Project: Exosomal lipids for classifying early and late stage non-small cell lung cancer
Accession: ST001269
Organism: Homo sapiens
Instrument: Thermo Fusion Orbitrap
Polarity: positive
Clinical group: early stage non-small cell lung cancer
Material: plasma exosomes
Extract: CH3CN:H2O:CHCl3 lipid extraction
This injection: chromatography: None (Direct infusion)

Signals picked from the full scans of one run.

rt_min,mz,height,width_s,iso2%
4.19,905.836,3.1e5,118,-
4.19,789.619,1.4e5,32,-
4.19,994.761,7.8e4,183,-
4.19,188.128,6.6e4,75,-
4.19,712.500,6.3e4,124,-
4.19,193.122,5.8e4,27,-
4.19,605.402,5.6e4,43,-
4.19,729.591,5.5e4,32,-
4.28,924.801,2.2e5,27,-
4.28,420.885,1.1e5,210,-
4.28,921.773,6.5e4,48,-
4.28,827.710,6.4e4,48,-
4.28,931.852,5.7e4,59,-
4.37,702.864,3.0e5,285,-
4.37,572.845,8.7e4,156,-
4.45,882.767,6.8e4,167,-
4.45,599.390,6.5e4,59,-
4.45,891.820,6.0e4,59,-
4.45,982.792,5.8e4,38,-
4.63,1001.696,8.1e4,43,-
4.63,901.817,7.7e4,48,-
4.63,926.765,6.6e4,38,-
4.63,950.765,6.3e4,97,-
4.81,709.136,8.6e4,75,-
4.90,430.914,4.7e5,285,-
4.90,505.174,7.8e4,75,-
4.90,777.123,7.3e4,113,-
4.99,329.243,9.7e4,75,-
4.99,301.211,8.1e4,65,-
5.08,161.096,7.7e4,97,-
5.08,548.504,6.5e4,59,-
5.08,759.638,6.5e4,92,-
5.17,789.619,1.5e5,54,-
5.17,317.324,8.1e4,54,-
5.17,284.295,6.1e4,54,-
5.26,369.199,6.7e4,48,-
5.26,227.164,5.5e4,48,-
5.26,788.672,4.9e4,38,-
5.35,1030.723,7.7e4,242,-
5.35,814.623,5.8e4,32,-
